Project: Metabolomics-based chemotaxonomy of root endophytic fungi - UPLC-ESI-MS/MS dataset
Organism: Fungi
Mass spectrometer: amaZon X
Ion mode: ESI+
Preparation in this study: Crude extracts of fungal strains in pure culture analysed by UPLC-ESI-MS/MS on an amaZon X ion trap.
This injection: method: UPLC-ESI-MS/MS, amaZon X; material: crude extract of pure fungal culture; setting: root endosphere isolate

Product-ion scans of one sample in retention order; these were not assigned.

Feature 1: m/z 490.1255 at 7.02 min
DOMINANT, 33-100% at m/z 473.0846 472.0824 471.0824 470.0952 454.1826 409.9657 363.0303 345.0017 327.0307 317.0671.
INTERMEDIATE, 8-33% at m/z 469.8228 455.0571 453.0426 452.1456 442.9232 363.9146 346.0090 330.9698 329.0207 327.8933 319.0004 317.8965 315.0049 313.9648 311.1047 301.0338 299.0731 282.9899 269.0285 258.9858 241.0205 232.9776 216.9611 201.0549 186.9720 177.9851.

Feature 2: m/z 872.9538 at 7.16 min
DOMINANT, 33-100% at m/z 558.3060.
INTERMEDIATE, 8-33% at m/z 773.5508 772.5266 701.5377 700.5168 560.3306 559.2948 468.2187 399.1622 398.2102 380.1654.
MINOR, 0-8% at m/z 870.6274 854.2421 853.4515 852.4681 852.2111 836.3569 835.3376 774.5213 713.2734 702.5723 561.3650 556.2794 535.2731 528.3026 510.0725 495.1576 494.0454 469.1772 461.1078 442.0610 440.1811 414.1878 396.2216 381.1714 366.1810.

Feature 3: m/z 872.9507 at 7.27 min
DOMINANT, 33-100% at m/z 558.2808 481.1926 412.0522.
INTERMEDIATE, 8-33% at m/z 852.3667 700.5347 559.2825 482.1222 480.1111 479.1302 468.2310 413.0569 398.1757 380.2244.
MINOR, 0-8% at m/z 855.2419 854.4310 853.4673 851.5067 851.2816 839.3528 835.4306 834.3400 773.5915 772.4835 742.5235 701.5134 561.1882 560.3219 541.0085 528.2782 483.1366 469.2157 440.1513 414.0109 399.1837 381.1540 366.1385.

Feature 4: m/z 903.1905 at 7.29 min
DOMINANT, 33-100% at m/z 513.1854 512.1088 511.1235 494.1498 412.0403.
INTERMEDIATE, 8-33% at m/z 885.4958 884.5142 884.2907 883.3539 882.5029 882.2623 514.0729 510.0584 495.1155 493.1902 492.0311 476.1393 432.0341 430.0560 413.0706.
MINOR, 0-8% at m/z 870.3867 865.3069 839.4462 837.3185 819.7581 683.0532 588.1252 573.2746 526.1829 525.0219 514.2269 512.2802 507.1767 431.0412 422.9944 356.8733.

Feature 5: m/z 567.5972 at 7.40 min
DOMINANT, 33-100% at m/z 539.1927 496.1976 495.1842 428.0589.
INTERMEDIATE, 8-33% at m/z 540.1523 523.1667 522.1184 429.0194 366.0729.
MINOR, 0-8% at m/z 550.2107 549.1360 548.3545 548.1321 547.1572 546.9536 540.5901 507.9417 507.1601 505.0178 497.1844 492.0724 484.8976 484.0873 482.9424 455.1005 411.1100 410.1559 409.9340 407.1049 406.0240 398.3080 367.0962 356.0204 353.1935 313.8868 177.9924.

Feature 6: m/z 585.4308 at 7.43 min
DOMINANT, 33-100% at m/z 568.2024 567.1932 566.1608 565.2521 539.1858 446.1281 428.0291 409.9409 214.9980 195.9926.
INTERMEDIATE, 8-33% at m/z 567.9684 557.2354 556.9916 549.4519 548.1504 540.1797 523.2374 504.1494 495.1666 484.1050 473.1600 472.0381 443.0750 428.2233 426.2054 411.0410 410.0892 406.1820 405.1497 402.0394 387.1105 379.9281 371.9006 333.0744 225.8345 196.9595.

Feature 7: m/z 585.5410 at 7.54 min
DOMINANT, 33-100% at m/z 568.0454 567.1375 566.1672 565.2130 405.2008.
INTERMEDIATE, 8-33% at m/z 566.8239 548.1045 547.1663 540.8973 540.4290 539.2500 525.1132 524.2099 523.1000 506.1360 501.0162 499.0195 495.1585 486.9812 484.1627 474.1392 471.0636 470.0791 455.9618 446.9127 446.0305 441.0562 422.0789 417.1163 403.0898 369.0764 351.0975 336.0493 313.8259 279.1115 234.8968.

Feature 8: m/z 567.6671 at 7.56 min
DOMINANT, 33-100% at m/z 551.0427 550.0575 549.3018 549.0907 548.3110 548.0485 547.4289 547.1584 540.3168 539.1217 531.1875 495.2093 488.9644 428.1245.
INTERMEDIATE, 8-33% at m/z 537.1429 536.1498 535.2299 522.1296 513.8080 507.9682 505.1186 489.1389 470.1233 454.1982 424.9689 420.1156 407.9484 406.9090 402.1492 386.9575 378.8437 357.8031 347.1155 336.2120 333.9440 164.9281.

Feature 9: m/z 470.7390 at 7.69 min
DOMINANT, 33-100% at m/z 313.9698.
INTERMEDIATE, 8-33% at m/z 453.0138 452.0540 434.0106 396.0395 380.0075 314.9833.
MINOR, 0-8% at m/z 453.2006 451.1809 450.8400 435.0251 416.0425 414.0375 401.0699 399.9850 398.9855 397.9785 396.8910 393.8700 383.0643 382.0173 364.9521 331.9406 329.9638 295.0070 293.9498 285.9563 276.0040 266.1445 265.1146 249.8846 247.9084 227.0422 226.0029 225.0136 209.0842.

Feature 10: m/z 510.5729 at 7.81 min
DOMINANT, 33-100% at m/z 396.1481.
INTERMEDIATE, 8-33% at m/z 494.1383 493.0590 492.0616 491.2421 490.2437 397.1419 394.1411 195.9864.
MINOR, 0-8% at m/z 493.2685 478.0652 475.0220 473.0305 467.2212 463.9639 460.8030 457.0217 451.0104 426.0453 425.0099 398.1835 395.0785 385.0363 380.1514 373.9290 365.9923 354.0221 340.9795 324.0218 308.0530 307.1470 292.8967 246.9594 235.8200 217.8344 191.9010.

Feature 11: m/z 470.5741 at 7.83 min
DOMINANT, 33-100% at m/z 452.0510 395.9945 313.9674.
INTERMEDIATE, 8-33% at m/z 454.0257 453.0425 451.1188 450.1735 435.0055 399.9866 398.0385 382.9411 382.0455 380.0139 368.0133 346.9958 337.1528 327.0422 314.9868 276.9649 233.0219 189.0505 175.0156 155.0352.
MINOR, 0-8% at m/z 448.7410 412.0758 385.9919 377.8859 338.0289 328.8841 324.9878 294.0750 280.9947 247.8641 227.1428 173.1402 171.0531.

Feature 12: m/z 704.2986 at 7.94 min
DOMINANT, 33-100% at m/z 592.2053 591.2521 538.2364 412.0022 313.9336.
INTERMEDIATE, 8-33% at m/z 687.3194 686.2850 685.4013 685.1596 684.3181 683.6594 677.3854 677.2159 672.4081 668.2764 660.1696 623.2773 622.9497 620.2332 597.4061 597.2106 590.9056 588.3240 578.2853 577.3717 546.2362 541.1785 524.0687 487.8973 441.0179 437.0229 422.9398 413.0427 390.9565 351.0093 314.1073.

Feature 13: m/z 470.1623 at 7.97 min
DOMINANT, 33-100% at m/z 453.0873 452.0477 434.0581 395.9774 382.0103 313.9827.
INTERMEDIATE, 8-33% at m/z 451.1429 450.1032 435.0685 432.0282 412.0013 407.0944 399.9638 398.0100 397.1032 379.9566 377.9072 371.0460 368.0033 315.0591 293.9019 253.0953 247.8969 202.9474 173.1025.
MINOR, 0-8% at m/z 423.9269 401.0221 381.1439 356.0846 353.8752 339.8454 311.8031 243.0048 228.9927 200.9855 181.9566.

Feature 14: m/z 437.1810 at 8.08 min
DOMINANT, 33-100% at m/z 419.0429 302.9578 161.0052.
INTERMEDIATE, 8-33% at m/z 418.1767 417.9781 416.9739 407.9491 407.0311 401.0986 390.9566 378.0541 377.0323 373.0218 370.8973 367.0069 366.0221 360.0532 359.1753 349.0844 347.0504 324.9949 321.0309 304.9598 304.0112 289.0217 274.9911 255.1544 243.1030 234.8034 233.9279 233.0216 227.0539 207.0282 177.8656 167.0523 159.0594.

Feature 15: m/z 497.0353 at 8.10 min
DOMINANT, 33-100% at m/z 477.0668 415.9503.
INTERMEDIATE, 8-33% at m/z 480.0631 479.0150 478.0752 476.0396 470.9364 467.1988 462.0798 459.1490 453.1526 449.0999 437.0803 436.1310 418.0280 415.0320 414.7612 411.0452 410.0801 383.9650 355.8775 354.9361 352.9214 332.8654 277.9741 264.9952 247.9280.
MINOR, 0-8% at m/z 452.0843 438.1107 417.0016 408.9550 365.9283 321.0674 282.9139 254.0217 186.0218.

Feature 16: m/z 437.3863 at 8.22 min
DOMINANT, 33-100% at m/z 420.1165 419.9668 419.0518 417.0497 391.1636 390.9668 377.0934 347.9333 317.1156 179.9773 179.0673.
INTERMEDIATE, 8-33% at m/z 435.0537 409.0530 405.0581 393.9092 392.9008 390.4035 390.0819 387.1156 377.8414 366.8970 363.9905 360.1803 349.9174 337.0530 327.9279 313.1827 312.8658 312.0820 303.8906 302.8827 283.1153 244.8031 232.0531 196.9905 192.9857.

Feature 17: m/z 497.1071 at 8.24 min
DOMINANT, 33-100% at m/z 479.1346 478.2091 477.0517 413.1798 371.0383.
INTERMEDIATE, 8-33% at m/z 480.1471 467.1793 464.3344 459.0797 453.2604 450.0758 437.0860 435.0094 417.0599 410.0687 406.9742 405.8974 396.9213 385.9232 384.0435 372.1297 369.9059 360.0217 351.0260 321.0473 319.1489 317.0840 297.1084 292.8452 285.9596 273.7716 269.8347 247.9283 215.0844 204.9204 191.8845.

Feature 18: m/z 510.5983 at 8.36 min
DOMINANT, 33-100% at m/z 396.1494.
INTERMEDIATE, 8-33% at m/z 492.0639 490.1232 466.2881 398.1835 397.1331.
MINOR, 0-8% at m/z 494.1147 493.0153 491.0974 480.2254 477.3215 476.0556 474.0817 473.0278 467.3106 458.1853 444.0842 427.0084 409.0482 404.9593 390.9620 382.0773 381.1574 380.2308 366.1317 358.1780 352.2719 335.0271 334.1868 329.8720 287.8038 283.0102 256.8045 235.1468 191.8877 168.8655.

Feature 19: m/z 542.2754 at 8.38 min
DOMINANT, 33-100% at m/z 385.0631.
INTERMEDIATE, 8-33% at m/z 524.0901 523.2635 522.1570 464.9156 386.0714.
MINOR, 0-8% at m/z 540.1040 525.3099 525.1077 523.0259 522.8807 521.3040 506.2232 505.1929 494.1719 487.1782 471.5276 464.0471 443.1456 441.1027 439.9123 429.0848 428.0352 424.1155 409.0821 408.0956 407.1427 399.0716 391.1176 294.9597 273.9731 272.9732 230.8036 230.0221 225.1154 179.9723.

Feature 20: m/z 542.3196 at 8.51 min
DOMINANT, 33-100% at m/z 262.0085.
INTERMEDIATE, 8-33% at m/z 523.0863 385.0413 262.9605.
MINOR, 0-8% at m/z 525.2388 524.1941 523.1716 522.0794 510.0906 505.1113 504.1035 499.2630 496.0639 482.9851 480.9489 479.1621 467.0277 461.0604 438.0165 428.9592 428.0890 423.1501 410.0586 407.0927 386.0072 373.1432 368.9617 362.0432 304.9482 292.6924 272.9512 269.0913 235.0804 233.9866 231.9020 226.9879.

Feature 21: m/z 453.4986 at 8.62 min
DOMINANT, 33-100% at m/z 436.0497 229.0913 175.0343.
INTERMEDIATE, 8-33% at m/z 435.1519 433.0599 392.8805 285.0279 279.1696 267.0356 263.9478 175.9468.
MINOR, 0-8% at m/z 437.1437 434.0937 433.9253 418.0212 410.2720 394.0738 386.0305 368.9521 357.8041 356.9905 330.0532 308.9717 280.8654 278.8389 271.0410 251.9558 227.0564 217.8045 212.9915 187.0904 177.8843 167.1781 159.9905 159.0325 134.0216.

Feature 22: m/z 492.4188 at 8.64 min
DOMINANT, 33-100% at m/z 474.1652 456.1436.
INTERMEDIATE, 8-33% at m/z 475.1631 457.1542 177.9991.
MINOR, 0-8% at m/z 476.0536 474.7194 473.1034 472.1004 454.1566 439.1042 438.1448 360.0646 318.9622 317.9641 311.9045 299.9973 295.0468 294.0135 277.0332 276.0044 270.0047 259.0187 258.1163 257.9185 249.9598 231.9611 217.8799 181.0260 179.9220 179.0841 163.0071.

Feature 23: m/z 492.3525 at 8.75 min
DOMINANT, 33-100% at m/z 474.1713 473.1695 472.1461 456.1278 372.0396 177.9920.
INTERMEDIATE, 8-33% at m/z 475.1702 455.0720 454.1321 373.0293 277.0490 180.0288.
MINOR, 0-8% at m/z 476.0432 472.8996 471.3911 470.9914 457.1213 438.0001 397.0338 374.1124 367.1497 353.9741 321.9069 317.0419 302.1197 301.0683 300.2087 297.9360 295.0807 293.9172 278.0912 269.9175 259.9630 217.8617 204.0572 178.9979.

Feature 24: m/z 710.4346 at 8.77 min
DOMINANT, 33-100% at m/z 396.1510.
INTERMEDIATE, 8-33% at m/z 611.4766 610.4595 397.1377.
MINOR, 0-8% at m/z 708.5334 691.3347 690.2422 673.4041 639.4935 638.3962 631.1794 581.4418 580.4233 539.3946 538.3878 398.1566 395.2192 394.1845 381.0969 380.2049.

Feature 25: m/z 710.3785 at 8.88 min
DOMINANT, 33-100% at m/z 396.1338.
INTERMEDIATE, 8-33% at m/z 692.3816 610.4583 536.3430 398.1367 397.1173 394.1712 380.1469.
MINOR, 0-8% at m/z 691.5328 691.3156 690.4236 690.0363 673.3623 647.4019 638.4500 611.5309 608.4274 580.4120 538.3629 537.4138 536.5863 508.3302 508.0701 506.3228 455.1231 444.9062 444.2211 438.1412 435.1743 426.9493 407.1394 395.2224 381.1947 378.1898 366.2019 265.0800.

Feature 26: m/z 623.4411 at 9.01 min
DOMINANT, 33-100% at m/z 569.1901 551.1824 495.1232 477.0906 423.0257 369.0055.
INTERMEDIATE, 8-33% at m/z 605.1410 604.2145 603.3008 570.1451 552.1171 496.1869 478.1784 440.9984 424.0438 350.9182.
MINOR, 0-8% at m/z 606.3716 605.3597 591.3405 587.3584 585.1730 552.9670 541.0802 507.0750 497.0560 442.9595 442.4236 432.8926 425.0039 405.0419 395.2439 389.1155 369.9204 333.1138 295.0579 223.0783.

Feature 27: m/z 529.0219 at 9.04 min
DOMINANT, 33-100% at m/z 265.0275.
INTERMEDIATE, 8-33% at m/z 512.2352 509.1786 500.2164 397.0542.
MINOR, 0-8% at m/z 511.1790 510.9511 510.2282 500.4131 491.1183 469.0018 468.2755 457.9906 457.1127 454.9263 448.1100 437.0845 379.0638 371.0414 359.0869 357.1780 351.0574 329.0503 323.1183 321.0894 303.8601 295.0333 276.8882 270.0909 254.8342 246.7720 245.9276 211.9595 204.9025 195.0133 163.0216.

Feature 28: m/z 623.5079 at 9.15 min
DOMINANT, 33-100% at m/z 606.1707 605.1818 604.3259 603.3059.
INTERMEDIATE, 8-33% at m/z 621.5659 621.3154 605.3264 599.3541 592.3281 587.2491 586.2545 585.2472 580.0582 571.4139 569.1713 564.4907 563.1660 561.1642 542.0228 541.3793 523.0963 477.1387 473.9993 471.2100 461.2431 422.9196 411.0361 395.0541 372.2115 347.9778 331.0267 307.0760 297.9909 277.0957 268.9543 224.9593.

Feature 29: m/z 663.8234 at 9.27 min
DOMINANT, 33-100% at m/z 646.1924 645.2473.
INTERMEDIATE, 8-33% at m/z 647.1998 629.2560 628.2018 627.2447 618.2313 601.1971 600.2097.
MINOR, 0-8% at m/z 646.6401 646.5548 644.5480 628.9604 625.3060 619.2639 617.1750 610.2391 600.8407 436.9995 374.9148 350.9135 316.9186 288.9509 266.9814.

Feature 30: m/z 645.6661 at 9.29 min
DOMINANT, 33-100% at m/z 628.2252 627.2284.
INTERMEDIATE, 8-33% at m/z 618.2082 617.2375 610.2703 600.1744 599.2543 477.1125 411.1271.
MINOR, 0-8% at m/z 629.2016 626.4141 626.2153 625.2559 609.2273 601.1713 583.1910 582.9946 582.1545 543.2874 512.2437 495.1212 485.1015 483.9640 478.1367 443.1129 412.1626 383.9138 374.9966 373.9546 356.8118 349.8997 330.1238 315.9625 266.9437 265.9659 240.8076.

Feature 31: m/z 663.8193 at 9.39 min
DOMINANT, 33-100% at m/z 646.1702 645.2247.
INTERMEDIATE, 8-33% at m/z 644.3893 643.3488 628.2158 627.1625 619.2177 618.2571 617.3130 600.1818 350.9272.
MINOR, 0-8% at m/z 661.4673 647.0544 646.4657 645.7914 643.5631 629.2461 627.3512 620.2031 619.4400 607.1844 602.3932 601.2001 580.2531 552.2936 551.8300 551.2032 531.1907 477.2816 436.9810 404.9774 386.6810 377.0234 352.0510 316.9435 267.0024.

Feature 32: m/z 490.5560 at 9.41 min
DOMINANT, 33-100% at m/z 472.1724 454.1536.
INTERMEDIATE, 8-33% at m/z 473.1246 455.1494 436.1519.
MINOR, 0-8% at m/z 437.1670 342.0705 316.0308 298.0503 291.9750 273.9831 256.0396 248.0641 230.0182 177.9934.

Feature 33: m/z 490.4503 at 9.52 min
DOMINANT, 33-100% at m/z 472.1596 454.1559.
INTERMEDIATE, 8-33% at m/z 473.1277 455.1328 436.1134.
MINOR, 0-8% at m/z 471.2205 437.1003 359.0881 342.0152 324.0115 318.0189 316.9050 316.0421 298.0173 293.1042 291.9921 273.9646 257.0224 255.9624 247.9630 236.0105 229.9387 180.0080 178.0081.

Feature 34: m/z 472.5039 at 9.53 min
DOMINANT, 33-100% at m/z 454.1226.
INTERMEDIATE, 8-33% at m/z 455.0885 316.0262.
MINOR, 0-8% at m/z 436.1414 358.0376 343.0208 342.0588 317.0302 273.9485 248.0501.

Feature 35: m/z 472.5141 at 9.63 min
DOMINANT, 33-100% at m/z 454.1287.
INTERMEDIATE, 8-33% at m/z 455.1573 316.0175.
MINOR, 0-8% at m/z 456.0637 453.1735 452.1505 436.1907 436.0081 435.0623 413.3006 386.0745 364.0530 360.0556 359.0577 358.0519 345.8845 342.9898 316.9422 313.9555 301.0325 285.1649 273.9935 236.0290 201.9594.

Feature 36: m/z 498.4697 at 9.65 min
DOMINANT, 33-100% at m/z 480.2184.
INTERMEDIATE, 8-33% at m/z 481.1843 436.0712 236.0529.
MINOR, 0-8% at m/z 479.2063 478.4440 478.2000 477.9937 465.0655 454.0760 453.2306 452.5226 422.9280 369.9332 367.9164 352.9388 187.0527.

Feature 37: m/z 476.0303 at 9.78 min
DOMINANT, 33-100% at m/z 459.0822 458.0617 353.9764 191.9628.
INTERMEDIATE, 8-33% at m/z 457.1654 456.0693 439.0251 349.0723 335.9048 313.9452 311.9398 303.0431 297.8932 295.9679 285.9247 269.9288 247.8485 217.8971 203.8899.
MINOR, 0-8% at m/z 456.2996 442.3037 441.0384 438.0386 389.1999 376.0058 354.9650 336.8805 336.1163 329.9797 303.9415 296.7581 286.8489 257.9615 245.9540 243.8377 235.8702.

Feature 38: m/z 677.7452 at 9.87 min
DOMINANT, 33-100% at m/z 660.2175 659.2439.
INTERMEDIATE, 8-33% at m/z 661.1848 643.2049 642.2316 641.2704 633.2083 632.2440 614.2251.
MINOR, 0-8% at m/z 661.7059 660.7366 658.5320 658.0939 640.9251 633.4304 631.2653 625.2078 615.2048 596.1892 526.9708 430.7513 402.7085 375.8343 356.8986 350.8792 347.9581 332.8916 317.9538 316.9026 284.8873 267.0049 201.8375.

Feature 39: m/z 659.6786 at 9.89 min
DOMINANT, 33-100% at m/z 641.2399.
INTERMEDIATE, 8-33% at m/z 642.2291 632.2472 631.2780 624.1520 615.1892 614.2247 613.1977 498.1281 491.1008 426.1382 425.1408 373.9525 315.9159.
MINOR, 0-8% at m/z 640.4208 639.4326 639.2422 628.4627 623.2341 597.3008 596.2007 591.3497 583.0139 526.1058 509.0557 499.0615 492.1349 475.9446 451.1068 349.9000 344.1071 326.9991 297.9906 277.0362 247.9666 240.8461.

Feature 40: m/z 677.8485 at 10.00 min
DOMINANT, 33-100% at m/z 661.3531 660.2302 659.2542.
INTERMEDIATE, 8-33% at m/z 659.8256 658.4702 658.2293 657.2460 642.2394 641.2327 632.2800 617.2449 615.2272 614.2836 291.0895.
MINOR, 0-8% at m/z 660.8093 659.5506 658.6396 657.4726 643.2697 642.9042 633.1541 622.3807 593.8723 563.2620 526.0660 505.1195 469.0750 447.6733 440.9864 435.1138 396.0181 375.9988 346.0148 335.0775 316.9624 298.8724.
